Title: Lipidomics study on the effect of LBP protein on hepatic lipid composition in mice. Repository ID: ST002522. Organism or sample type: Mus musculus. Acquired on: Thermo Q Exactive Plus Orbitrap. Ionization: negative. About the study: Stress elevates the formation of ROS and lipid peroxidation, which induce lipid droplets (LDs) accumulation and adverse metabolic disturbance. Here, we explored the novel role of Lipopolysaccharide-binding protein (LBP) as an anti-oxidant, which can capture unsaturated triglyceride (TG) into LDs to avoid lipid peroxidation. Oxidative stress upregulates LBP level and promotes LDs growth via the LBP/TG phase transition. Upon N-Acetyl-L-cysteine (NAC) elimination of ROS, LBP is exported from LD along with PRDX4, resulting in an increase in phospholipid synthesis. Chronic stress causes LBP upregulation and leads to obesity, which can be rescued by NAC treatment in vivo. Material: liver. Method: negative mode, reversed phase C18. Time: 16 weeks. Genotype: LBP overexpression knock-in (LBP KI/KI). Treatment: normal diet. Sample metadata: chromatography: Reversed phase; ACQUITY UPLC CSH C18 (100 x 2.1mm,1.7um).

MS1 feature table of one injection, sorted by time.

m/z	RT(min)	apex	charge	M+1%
301.539	15.53	1.4e5	-	-
215.024	15.53	5.6e4	-	-
594.839	15.53	4.6e4	-	-
575.860	15.53	3.7e4	-	-
804.569	15.55	2.1e5	1	66
722.662	15.55	1.3e5	1	48
712.634	15.55	8.8e4	-	-
293.210	15.55	5.1e4	-	-
488.890	15.55	4.9e4	-	-
704.810	15.55	4.6e4	-	-
702.807	15.55	3.9e4	-	-
582.877	15.58	1.4e5	-	-
782.826	15.58	4.6e4	-	-
522.832	15.58	3.9e4	-	-
510.878	15.60	2.4e5	-	-
537.897	15.60	5.6e4	-	-
460.822	15.60	4.2e4	-	-
244.886	15.60	3.9e4	-	-
572.849	15.62	7.8e4	-	-
708.824	15.62	5.4e4	-	-
498.913	15.62	5.3e4	-	-
634.820	15.62	4.5e4	-	-
394.850	15.62	4.1e4	-	-
410.862	15.62	4.0e4	-	-
406.878	15.62	3.8e4	-	-
568.837	15.65	7.6e4	-	-
734.824	15.65	5.3e4	-	-
265.849	15.65	4.0e4	-	-
527.867	15.67	4.8e4	-	-
395.905	15.67	3.9e4	-	-
1398.942	15.69	5.7e4	-	-
718.851	15.69	5.4e4	-	-
218.815	15.69	3.8e4	-	-
648.850	15.69	3.7e4	-	-
1423.955	15.71	2.8e5	1	93
1445.937	15.71	8.3e4	1	107
214.986	15.73	4.0e4	-	-
215.028	15.73	3.8e4	-	-
1539.940	15.76	2.3e5	1	100
1607.927	15.76	1.1e5	1	96
763.572	15.76	7.7e4	-	-
1529.908	15.76	6.3e4	1	110
513.376	15.76	6.1e4	-	-
331.174	15.76	4.3e4	-	-
223.096	15.76	4.3e4	-	-
229.179	15.76	4.2e4	-	-
313.163	15.76	3.7e4	-	-
446.637	15.78	2.4e5	-	-
356.700	15.78	1.8e5	-	-
845.479	15.78	5.7e4	1	73
768.704	15.78	5.1e4	-	-
245.101	15.78	4.2e4	-	-
1497.967	15.80	1.6e5	1	87
448.636	15.80	1.3e5	-	-
887.525	15.80	1.1e5	-	-
764.575	15.80	8.1e4	-	-
238.868	15.80	5.2e4	-	-
362.734	15.80	4.3e4	-	-
307.853	15.80	3.7e4	-	-
215.066	15.83	5.5e4	-	-
279.855	15.85	7.9e4	-	-
488.890	15.85	4.7e4	-	-
314.930	15.87	4.4e4	-	-
827.386	15.87	4.0e4	-	-
267.122	15.90	3.8e4	-	-
207.868	15.90	3.8e4	-	-
511.849	15.92	6.5e4	-	-
692.851	15.92	4.2e4	-	-
318.869	15.92	4.2e4	-	-
392.893	15.94	3.8e4	-	-
223.132	15.94	3.7e4	-	-
289.883	15.96	4.6e4	-	-
494.833	15.96	4.4e4	-	-
359.873	15.96	4.0e4	-	-
475.834	15.96	3.8e4	-	-
434.859	15.98	7.3e4	-	-
579.238	15.98	4.9e4	-	-
244.886	15.98	4.8e4	-	-
325.860	16.03	7.3e4	-	-
527.868	16.03	4.5e4	-	-
1473.969	16.05	2.1e5	1	98
1425.972	16.05	1.8e5	1	108
1541.955	16.05	8.5e4	1	79
1399.952	16.05	6.1e4	-	-
426.846	16.05	4.2e4	-	-
522.831	16.05	3.8e4	-	-
1478.001	16.08	1.9e5	1	80
1499.983	16.08	8.5e4	1	85
391.894	16.08	3.9e4	-	-
214.950	16.10	5.7e4	-	-
605.885	16.10	4.0e4	-	-
534.826	16.12	5.0e4	-	-
374.831	16.14	4.3e4	-	-
283.153	16.16	4.0e4	-	-
672.855	16.19	4.8e4	-	-
249.962	16.19	3.9e4	-	-
638.821	16.19	3.7e4	-	-
500.849	16.21	9.6e4	-	-
404.926	16.21	4.3e4	-	-
307.853	16.21	4.2e4	-	-
718.851	16.21	4.1e4	-	-
275.148	16.23	4.7e4	-	-
506.858	16.23	4.1e4	-	-
782.826	16.23	4.0e4	-	-
429.874	16.23	3.8e4	-	-
537.094	16.26	4.7e4	-	-
406.878	16.26	4.0e4	-	-
735.450	16.28	4.6e4	-	-
792.855	16.28	3.8e4	-	-
454.844	16.28	3.7e4	-	-
207.101	16.30	4.1e4	-	-
805.619	16.32	2.1e5	1	53
1427.985	16.32	1.2e5	1	80
1401.970	16.32	1.0e5	1	83
272.833	16.32	6.5e4	-	-
552.116	16.32	4.8e4	-	-
888.528	16.35	7.4e4	-	-
656.809	16.35	7.1e4	-	-
795.590	16.35	6.7e4	-	-
1455.005	16.35	5.1e4	-	-
323.907	16.35	4.9e4	-	-
217.996	16.35	4.5e4	-	-
470.869	16.35	3.9e4	-	-
466.839	16.39	7.8e4	-	-
459.881	16.39	4.7e4	-	-
229.179	16.39	4.1e4	-	-
433.834	16.39	3.8e4	-	-
497.844	16.39	3.8e4	-	-
501.367	16.44	4.3e4	-	-
203.091	16.44	3.9e4	-	-
576.859	16.44	3.9e4	-	-
443.862	16.46	9.9e4	-	-
488.890	16.46	4.6e4	-	-
413.886	16.46	4.4e4	-	-
238.930	16.48	2.2e5	-	-
329.231	16.50	6.8e4	-	-
301.541	16.50	5.8e4	-	-
475.883	16.50	4.9e4	-	-
394.850	16.50	4.1e4	-	-
379.266	16.53	2.5e5	1	27
587.686	16.53	1.0e5	-	-
207.868	16.53	8.5e4	-	-
214.952	16.53	5.6e4	-	-
405.265	16.53	3.7e4	-	-
392.893	16.53	3.7e4	-	-
588.688	16.55	2.4e5	-	-
586.685	16.55	1.2e5	-	-
500.823	16.55	1.1e5	-	-
1403.984	16.55	9.4e4	1	60
358.698	16.55	4.8e4	-	-
594.840	16.55	4.7e4	-	-
208.943	16.55	3.8e4	-	-
357.226	16.57	4.0e4	-	-
575.860	16.60	5.7e4	-	-
458.864	16.60	5.1e4	-	-
443.828	16.60	4.8e4	-	-
648.850	16.60	4.4e4	-	-
526.851	16.60	4.3e4	-	-
256.861	16.60	4.3e4	-	-
221.901	16.60	4.0e4	-	-
456.810	16.60	3.9e4	-	-
327.252	16.60	3.7e4	-	-
375.875	16.62	9.4e4	-	-
502.846	16.62	6.8e4	-	-
215.024	16.62	6.3e4	-	-
214.989	16.62	5.4e4	-	-
265.949	16.64	4.8e4	-	-
523.086	16.64	4.0e4	-	-
225.148	16.64	3.7e4	-	-
432.862	16.66	1.0e5	-	-
1092.296	16.69	4.1e4	-	-
388.823	16.71	7.3e4	-	-
427.859	16.73	4.2e4	-	-
490.820	16.75	3.9e4	-	-
344.133	16.80	8.0e4	-	-
266.019	16.80	4.4e4	-	-
835.611	16.80	4.1e4	1	74
223.837	16.80	4.0e4	-	-
216.005	16.82	1.7e5	-	-
214.143	16.82	7.0e4	-	-
275.112	16.82	4.1e4	-	-
298.853	16.89	6.3e4	-	-
230.898	16.89	5.1e4	-	-
324.252	16.89	3.7e4	-	-
378.273	16.91	4.0e4	-	-
459.078	16.93	5.2e4	-	-
282.250	16.93	4.5e4	-	-
656.808	16.93	3.8e4	-	-
353.893	16.93	3.8e4	-	-
636.823	16.93	3.7e4	-	-
433.834	16.93	3.7e4	-	-
476.794	16.96	4.0e4	-	-
245.101	16.96	3.9e4	-	-
257.055	16.96	3.9e4	-	-
214.992	16.98	5.6e4	-	-
230.047	16.98	4.8e4	-	-
724.868	16.98	4.1e4	-	-
225.148	16.98	4.0e4	-	-
240.869	16.98	3.9e4	-	-
457.314	17.03	1.2e5	-	-
